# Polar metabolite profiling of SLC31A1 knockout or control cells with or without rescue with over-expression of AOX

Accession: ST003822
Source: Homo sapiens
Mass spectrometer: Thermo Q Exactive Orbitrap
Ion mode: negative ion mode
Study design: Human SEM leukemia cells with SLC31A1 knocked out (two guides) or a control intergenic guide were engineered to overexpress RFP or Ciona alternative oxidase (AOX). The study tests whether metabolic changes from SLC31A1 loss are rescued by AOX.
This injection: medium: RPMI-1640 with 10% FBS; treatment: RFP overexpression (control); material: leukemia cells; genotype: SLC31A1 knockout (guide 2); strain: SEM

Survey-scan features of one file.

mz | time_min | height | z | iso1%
395.036 | 6.43 | 1.4e6 | - | -
584.978 | 6.43 | 3.4e5 | - | -
395.172 | 6.46 | 1.5e6 | - | -
167.988 | 6.46 | 5.0e5 | - | -
88.106 | 6.46 | 3.9e5 | - | -
108.004 | 6.48 | 3.7e5 | - | -
379.979 | 6.48 | 2.8e5 | - | -
310.977 | 6.48 | 2.6e5 | - | -
395.758 | 6.48 | 2.5e5 | - | -
258.097 | 6.48 | 2.4e5 | - | -
395.188 | 6.50 | 6.2e5 | - | -
154.963 | 6.51 | 9.0e5 | - | -
396.175 | 6.51 | 2.4e5 | - | -
152.985 | 6.53 | 6.5e5 | - | -
248.974 | 6.53 | 3.3e5 | - | -
88.107 | 6.53 | 2.8e5 | - | -
232.986 | 6.53 | 1.9e5 | - | -
306.843 | 6.53 | 1.7e5 | - | -
394.880 | 6.55 | 4.6e5 | - | -
812.925 | 6.56 | 1.3e6 | - | -
154.996 | 6.58 | 5.7e5 | - | -
625.953 | 6.58 | 2.7e5 | - | -
257.868 | 6.58 | 2.1e5 | - | -
106.996 | 6.61 | 5.0e5 | - | -
378.970 | 6.61 | 1.9e5 | - | -
275.040 | 6.61 | 1.8e5 | - | -
200.998 | 6.63 | 2.8e5 | - | -
102.020 | 6.63 | 1.8e5 | - | -
232.994 | 6.63 | 1.2e5 | - | -
288.975 | 6.63 | 1.2e5 | - | -
394.743 | 6.65 | 3.5e5 | - | -
316.040 | 6.65 | 2.2e5 | - | -
813.927 | 6.66 | 4.5e5 | 1 | 80
201.026 | 6.66 | 3.8e5 | - | -
382.966 | 6.66 | 1.9e5 | - | -
84.332 | 6.66 | 1.2e5 | - | -
217.021 | 6.68 | 6.7e5 | - | -
229.959 | 6.68 | 2.0e5 | - | -
125.007 | 6.68 | 1.7e5 | - | -
372.957 | 6.68 | 1.5e5 | - | -
244.008 | 6.68 | 1.1e5 | - | -
335.044 | 6.70 | 8.8e4 | - | -
99.009 | 6.71 | 1.2e6 | - | -
760.970 | 6.71 | 6.6e5 | 1 | 31
291.053 | 6.71 | 6.0e5 | - | -
537.009 | 6.71 | 2.1e5 | - | -
302.053 | 6.71 | 1.6e5 | - | -
301.057 | 6.71 | 1.5e5 | - | -
247.063 | 6.73 | 1.1e6 | - | -
333.047 | 6.73 | 1.1e6 | 1 | 12
163.061 | 6.73 | 9.4e5 | - | -
287.041 | 6.73 | 5.7e5 | - | -
154.996 | 6.73 | 4.4e5 | - | -
108.004 | 6.73 | 3.3e5 | - | -
246.067 | 6.73 | 2.8e5 | - | -
126.905 | 6.73 | 2.6e5 | - | -
378.989 | 6.73 | 2.1e5 | - | -
203.020 | 6.73 | 2.0e5 | - | -
103.040 | 6.73 | 1.9e5 | - | -
154.048 | 6.73 | 1.7e5 | - | -
134.049 | 6.73 | 1.7e5 | - | -
171.139 | 6.73 | 1.7e5 | - | -
167.988 | 6.73 | 1.5e5 | - | -
291.036 | 6.73 | 1.3e5 | - | -
91.249 | 6.73 | 1.3e5 | - | -
292.011 | 6.73 | 1.2e5 | - | -
109.041 | 6.73 | 1.1e5 | - | -
227.202 | 6.73 | 8.9e4 | - | -
386.973 | 6.75 | 1.2e5 | - | -
321.002 | 6.76 | 1.5e6 | - | -
203.037 | 6.76 | 1.3e6 | - | -
120.999 | 6.76 | 1.1e6 | - | -
165.997 | 6.76 | 7.6e5 | - | -
207.051 | 6.76 | 5.5e5 | - | -
142.015 | 6.76 | 5.4e5 | - | -
136.041 | 6.76 | 3.8e5 | - | -
247.027 | 6.76 | 3.4e5 | - | -
555.022 | 6.76 | 3.3e5 | - | -
151.052 | 6.76 | 2.1e5 | - | -
205.036 | 6.76 | 2.0e5 | - | -
122.007 | 6.76 | 2.0e5 | - | -
273.062 | 6.76 | 1.7e5 | - | -
124.004 | 6.76 | 1.5e5 | - | -
657.037 | 6.76 | 1.4e5 | - | -
557.021 | 6.76 | 1.4e5 | - | -
556.983 | 6.76 | 1.4e5 | - | -
322.997 | 6.76 | 1.4e5 | - | -
363.039 | 6.78 | 6.5e5 | - | -
159.011 | 6.78 | 5.9e5 | - | -
318.052 | 6.78 | 4.2e5 | - | -
594.980 | 6.78 | 3.6e5 | 1 | 27
202.041 | 6.78 | 3.5e5 | - | -
235.046 | 6.78 | 3.3e5 | - | -
169.015 | 6.78 | 3.3e5 | - | -
361.023 | 6.78 | 2.9e5 | - | -
141.019 | 6.78 | 2.4e5 | - | -
417.069 | 6.78 | 2.3e5 | - | -
317.052 | 6.78 | 1.8e5 | - | -
362.043 | 6.78 | 1.8e5 | - | -
231.014 | 6.78 | 1.8e5 | - | -
126.020 | 6.78 | 1.7e5 | - | -
359.062 | 6.78 | 1.6e5 | - | -
280.104 | 6.78 | 1.6e5 | - | -
329.052 | 6.78 | 1.2e5 | - | -
364.808 | 6.78 | 1.1e5 | - | -
277.145 | 6.78 | 8.9e4 | - | -
288.043 | 6.80 | 1.0e5 | - | -
112.988 | 6.81 | 7.6e5 | - | -
275.022 | 6.81 | 6.6e5 | - | -
71.014 | 6.81 | 5.2e5 | - | -
72.993 | 6.81 | 2.8e5 | - | -
289.056 | 6.81 | 2.7e5 | - | -
291.008 | 6.81 | 1.9e5 | - | -
395.169 | 6.81 | 1.8e5 | - | -
157.014 | 6.81 | 1.6e5 | - | -
353.037 | 6.81 | 1.6e5 | - | -
220.083 | 6.81 | 1.5e5 | - | -
121.039 | 6.81 | 1.1e5 | - | -
776.964 | 6.81 | 1.1e5 | - | -
127.997 | 6.81 | 9.6e4 | - | -
382.989 | 6.81 | 9.3e4 | - | -
296.477 | 6.81 | 8.5e4 | - | -
274.025 | 6.83 | 2.1e5 | - | -
425.057 | 6.83 | 1.3e5 | - | -
406.994 | 6.83 | 9.5e4 | - | -
335.063 | 6.83 | 1.0e6 | 1 | 22
161.009 | 6.83 | 1.0e6 | - | -
189.041 | 6.83 | 4.2e5 | - | -
275.004 | 6.83 | 4.2e5 | - | -
377.073 | 6.83 | 3.2e5 | - | -
167.005 | 6.83 | 2.9e5 | - | -
288.918 | 6.83 | 2.4e5 | - | -
116.007 | 6.83 | 2.2e5 | - | -
304.068 | 6.83 | 2.1e5 | - | -
593.960 | 6.83 | 2.0e5 | - | -
157.026 | 6.83 | 1.9e5 | - | -
237.062 | 6.83 | 1.9e5 | - | -
320.063 | 6.83 | 1.8e5 | - | -
151.026 | 6.83 | 1.8e5 | - | -
294.994 | 6.83 | 1.7e5 | - | -
324.066 | 6.83 | 1.7e5 | - | -
185.009 | 6.83 | 1.5e5 | - | -
518.963 | 6.83 | 1.4e5 | - | -
201.982 | 6.83 | 1.4e5 | - | -
782.952 | 6.83 | 1.4e5 | - | -
315.072 | 6.83 | 1.2e5 | - | -
313.057 | 6.83 | 1.2e5 | - | -
274.057 | 6.83 | 1.0e5 | - | -
244.008 | 6.83 | 8.2e4 | - | -
371.063 | 6.83 | 8.0e4 | - | -
298.003 | 6.83 | 7.1e4 | - | -
523.075 | 6.85 | 7.9e4 | - | -
85.030 | 6.86 | 1.2e6 | - | -
116.072 | 6.86 | 1.1e6 | - | -
315.036 | 6.86 | 2.6e5 | - | -
137.105 | 6.86 | 2.3e5 | - | -
307.068 | 6.86 | 2.1e5 | - | -
365.011 | 6.86 | 2.1e5 | - | -
176.028 | 6.86 | 2.1e5 | - | -
139.999 | 6.86 | 2.0e5 | - | -
115.040 | 6.86 | 1.9e5 | - | -
73.029 | 6.86 | 1.8e5 | - | -
125.002 | 6.86 | 1.6e5 | - | -
164.028 | 6.86 | 1.5e5 | - | -
112.012 | 6.86 | 1.4e5 | - | -
165.067 | 6.86 | 1.3e5 | - | -
130.999 | 6.86 | 1.2e5 | - | -
124.988 | 6.86 | 1.1e5 | - | -
381.970 | 6.86 | 9.7e4 | - | -
424.579 | 6.86 | 9.4e4 | - | -
153.067 | 6.86 | 9.2e4 | - | -
285.025 | 6.86 | 7.3e4 | - | -
385.089 | 6.86 | 7.0e4 | - | -
290.033 | 6.88 | 1.6e5 | - | -
380.987 | 6.88 | 1.2e6 | 1 | 24
384.051 | 6.88 | 7.8e5 | 1 | 26
319.068 | 6.88 | 5.0e5 | - | -
152.996 | 6.88 | 4.9e5 | - | -
322.004 | 6.88 | 4.8e5 | - | -
116.035 | 6.88 | 3.4e5 | - | -
289.038 | 6.88 | 2.4e5 | - | -
156.996 | 6.88 | 1.3e5 | - | -
242.177 | 6.88 | 1.2e5 | - | -
608.978 | 6.88 | 1.1e5 | - | -
91.029 | 6.88 | 1.0e5 | - | -
270.102 | 6.88 | 8.9e4 | - | -
221.031 | 6.88 | 8.9e4 | - | -
315.018 | 6.88 | 7.9e4 | - | -
372.972 | 6.88 | 7.2e4 | - | -
241.021 | 6.90 | 4.3e5 | - | -
122.086 | 6.91 | 1.1e6 | - | -
121.030 | 6.91 | 8.5e5 | - | -
193.024 | 6.91 | 3.9e5 | - | -
245.030 | 6.91 | 3.5e5 | - | -
369.003 | 6.91 | 3.4e5 | - | -
234.034 | 6.91 | 2.1e5 | 1 | 22
199.025 | 6.91 | 1.9e5 | - | -
278.013 | 6.91 | 1.6e5 | - | -
423.059 | 6.91 | 1.6e5 | - | -
118.030 | 6.91 | 1.5e5 | - | -
113.036 | 6.91 | 1.4e5 | - | -
319.988 | 6.91 | 1.3e5 | - | -
171.067 | 6.91 | 1.3e5 | - | -
322.981 | 6.91 | 9.4e4 | - | -
309.083 | 6.91 | 7.5e4 | - | -
239.020 | 6.91 | 6.8e4 | - | -
390.037 | 6.93 | 1.2e6 | - | -
409.044 | 6.93 | 3.0e5 | - | -
377.054 | 6.93 | 1.1e5 | - | -
373.022 | 6.93 | 7.1e4 | - | -
289.029 | 6.93 | 1.4e6 | - | -
305.052 | 6.93 | 6.3e5 | - | -
334.023 | 6.93 | 3.5e5 | - | -
245.039 | 6.93 | 2.6e5 | - | -
200.057 | 6.93 | 2.0e5 | - | -
203.056 | 6.93 | 1.8e5 | - | -
503.050 | 6.93 | 1.7e5 | - | -
114.020 | 6.93 | 1.5e5 | - | -
405.069 | 6.93 | 1.5e5 | - | -
155.035 | 6.93 | 1.4e5 | - | -
405.029 | 6.93 | 1.3e5 | - | -
112.999 | 6.93 | 1.2e5 | - | -
153.947 | 6.93 | 9.6e4 | - | -
418.072 | 6.93 | 7.4e4 | - | -
505.065 | 6.93 | 7.2e4 | - | -
230.011 | 6.96 | 1.0e6 | - | -
217.036 | 6.96 | 5.8e5 | - | -
71.014 | 6.96 | 5.5e5 | - | -
122.025 | 6.96 | 5.2e5 | - | -
275.997 | 6.96 | 5.0e5 | 1 | 15
150.002 | 6.96 | 3.9e5 | - | -
137.036 | 6.96 | 2.7e5 | - | -
197.031 | 6.96 | 2.6e5 | - | -
139.005 | 6.96 | 1.9e5 | - | -
433.062 | 6.96 | 1.5e5 | - | -
579.002 | 6.96 | 7.1e4 | - | -
351.012 | 6.98 | 7.5e5 | - | -
275.041 | 6.98 | 7.0e5 | - | -
231.051 | 6.98 | 5.8e5 | - | -
368.011 | 6.98 | 5.4e5 | - | -
283.265 | 6.98 | 2.3e5 | - | -
183.988 | 6.98 | 1.9e5 | - | -
213.041 | 6.98 | 1.8e5 | - | -
148.034 | 6.98 | 1.7e5 | - | -
256.237 | 6.98 | 1.5e5 | - | -
197.978 | 6.98 | 1.3e5 | - | -
465.070 | 6.98 | 1.3e5 | - | -
124.040 | 6.98 | 1.1e5 | - | -
129.014 | 6.98 | 1.0e5 | - | -
254.016 | 6.98 | 9.8e4 | - | -
535.112 | 6.98 | 9.8e4 | - | -
173.046 | 6.98 | 9.3e4 | - | -
293.176 | 6.98 | 9.0e4 | - | -
493.065 | 6.98 | 8.6e4 | - | -
408.047 | 6.98 | 7.8e4 | - | -
357.047 | 6.98 | 6.8e4 | - | -
495.063 | 7.00 | 1.2e5 | - | -
389.091 | 7.00 | 1.1e5 | - | -
431.065 | 7.00 | 9.4e4 | - | -
463.082 | 7.00 | 6.7e4 | - | -
141.020 | 7.01 | 6.0e5 | - | -
215.020 | 7.01 | 5.0e5 | - | -
397.042 | 7.01 | 3.1e5 | 1 | 28
159.030 | 7.01 | 3.0e5 | - | -
182.995 | 7.01 | 2.8e5 | - | -
228.997 | 7.01 | 1.7e5 | - | -
174.041 | 7.01 | 1.5e5 | - | -
97.030 | 7.01 | 7.9e4 | - | -
185.969 | 7.01 | 7.1e4 | - | -
112.988 | 7.03 | 6.8e5 | - | -
193.036 | 7.03 | 3.4e5 | - | -
343.068 | 7.03 | 1.2e5 | - | -
153.031 | 7.03 | 1.1e5 | - | -
129.024 | 7.03 | 1.0e5 | - | -
233.067 | 7.03 | 9.3e4 | - | -
142.051 | 7.03 | 8.8e4 | - | -
269.031 | 7.03 | 8.7e4 | - | -
431.095 | 7.03 | 8.6e4 | - | -
243.032 | 7.05 | 7.6e4 | - | -
265.057 | 7.06 | 1.3e6 | 1 | 10
120.070 | 7.06 | 6.4e5 | - | -
125.025 | 7.06 | 2.5e5 | - | -
271.046 | 7.06 | 2.4e5 | - | -
454.093 | 7.06 | 1.4e5 | 1 | 27
264.070 | 7.06 | 8.4e4 | - | -
485.078 | 7.06 | 8.1e4 | - | -
245.078 | 7.06 | 7.0e4 | - | -
356.056 | 7.06 | 6.7e4 | - | -
87.009 | 7.08 | 9.5e5 | - | -
113.024 | 7.08 | 5.8e5 | - | -
242.029 | 7.08 | 5.3e5 | - | -
286.920 | 7.08 | 3.6e5 | - | -
261.075 | 7.08 | 2.1e5 | - | -
349.078 | 7.08 | 1.9e5 | - | -
96.009 | 7.08 | 1.6e5 | - | -
352.016 | 7.08 | 1.3e5 | - | -
197.995 | 7.08 | 1.2e5 | - | -
143.072 | 7.08 | 9.6e4 | - | -
201.088 | 7.08 | 7.4e4 | - | -
286.062 | 7.10 | 9.5e4 | - | -
279.073 | 7.10 | 8.8e4 | - | -
453.089 | 7.10 | 6.9e5 | - | -
460.078 | 7.10 | 4.6e5 | - | -
287.058 | 7.10 | 4.5e5 | 1 | 13
365.036 | 7.10 | 3.7e5 | 1 | 16
183.030 | 7.10 | 3.6e5 | - | -
189.022 | 7.10 | 3.3e5 | - | -
462.078 | 7.10 | 3.1e5 | - | -
294.055 | 7.10 | 2.7e5 | 1 | 27
530.121 | 7.10 | 1.9e5 | - | -
306.036 | 7.10 | 1.8e5 | - | -
199.991 | 7.10 | 1.6e5 | - | -
144.030 | 7.10 | 1.5e5 | - | -
212.003 | 7.10 | 1.2e5 | - | -
244.055 | 7.10 | 9.7e4 | - | -
477.069 | 7.10 | 9.3e4 | - | -
410.058 | 7.10 | 7.1e4 | - | -
173.034 | 7.10 | 6.9e4 | - | -
151.061 | 7.13 | 4.4e5 | - | -
157.124 | 7.13 | 3.6e5 | - | -
143.035 | 7.13 | 2.6e5 | - | -
221.031 | 7.13 | 2.4e5 | - | -
475.070 | 7.13 | 1.4e5 | - | -
225.041 | 7.13 | 1.4e5 | - | -
109.041 | 7.13 | 1.3e5 | - | -
471.100 | 7.13 | 1.3e5 | - | -
201.982 | 7.13 | 1.3e5 | - | -
563.109 | 7.13 | 1.1e5 | 1 | 18
154.048 | 7.13 | 7.9e4 | - | -
157.026 | 7.13 | 7.9e4 | - | -
375.057 | 7.13 | 7.3e4 | - | -
181.015 | 7.13 | 7.3e4 | - | -
201.041 | 7.15 | 9.9e5 | - | -
164.989 | 7.15 | 7.0e5 | - | -
141.020 | 7.15 | 7.0e5 | - | -
113.024 | 7.15 | 5.8e5 | - | -
469.084 | 7.15 | 2.1e5 | - | -
279.036 | 7.15 | 1.3e5 | - | -
260.054 | 7.15 | 1.3e5 | - | -
241.036 | 7.15 | 1.1e5 | - | -
185.046 | 7.15 | 1.1e5 | - | -
254.016 | 7.15 | 8.5e4 | - | -
364.041 | 7.15 | 7.3e4 | - | -
346.088 | 7.15 | 6.8e4 | - | -
243.051 | 7.18 | 8.7e5 | - | -
153.020 | 7.18 | 6.5e5 | - | -
143.108 | 7.18 | 2.4e5 | - | -
199.171 | 7.18 | 1.6e5 | - | -
137.025 | 7.18 | 1.6e5 | - | -
153.990 | 7.18 | 1.5e5 | - | -
545.113 | 7.18 | 1.1e5 | - | -
106.023 | 7.20 | 1.3e6 | - | -
170.994 | 7.20 | 4.5e5 | - | -
187.098 | 7.20 | 1.9e5 | - | -
261.050 | 7.20 | 1.8e5 | - | -
171.139 | 7.20 | 1.7e5 | - | -
237.125 | 7.20 | 1.5e5 | - | -
197.977 | 7.20 | 1.3e5 | - | -
105.048 | 7.20 | 1.3e5 | - | -
198.986 | 7.20 | 1.3e5 | - | -
101.061 | 7.20 | 9.8e4 | - | -
135.945 | 7.20 | 8.9e4 | - | -
132.030 | 7.20 | 6.8e4 | - | -
218.036 | 7.23 | 1.5e6 | - | -
187.025 | 7.23 | 6.1e5 | - | -
374.079 | 7.23 | 4.0e5 | - | -
487.095 | 7.23 | 3.1e5 | - | -
107.024 | 7.23 | 3.0e5 | - | -
105.016 | 7.23 | 2.5e5 | - | -
214.036 | 7.23 | 2.2e5 | - | -
135.057 | 7.23 | 1.4e5 | - | -
104.991 | 7.23 | 1.3e5 | - | -
143.072 | 7.23 | 9.9e4 | - | -
573.092 | 7.23 | 8.5e4 | - | -
99.020 | 7.23 | 8.1e4 | - | -
153.947 | 7.23 | 7.9e4 | - | -
531.117 | 7.25 | 7.0e5 | 1 | 27
425.058 | 7.25 | 1.8e5 | 1 | 28
303.072 | 7.25 | 1.1e5 | - | -
460.902 | 7.25 | 7.9e4 | - | -
190.094 | 7.25 | 1.5e6 | - | -
305.033 | 7.25 | 1.4e6 | - | -
206.031 | 7.25 | 1.4e6 | - | -
180.067 | 7.25 | 1.3e6 | 1 | 14
87.009 | 7.25 | 1.1e6 | - | -
259.046 | 7.25 | 7.8e5 | - | -
233.048 | 7.25 | 6.4e5 | 1 | 6
304.038 | 7.25 | 3.8e5 | - | -
320.044 | 7.25 | 3.5e5 | - | -
476.086 | 7.25 | 3.3e5 | 1 | 28
297.047 | 7.25 | 3.3e5 | - | -
105.023 | 7.25 | 2.1e5 | - | -
323.044 | 7.25 | 2.0e5 | - | -
232.052 | 7.25 | 1.7e5 | - | -
253.003 | 7.25 | 1.5e5 | - | -
251.041 | 7.25 | 1.5e5 | - | -
458.903 | 7.25 | 1.4e5 | - | -
475.090 | 7.25 | 1.3e5 | - | -
291.054 | 7.25 | 1.2e5 | - | -
263.058 | 7.25 | 1.0e5 | - | -
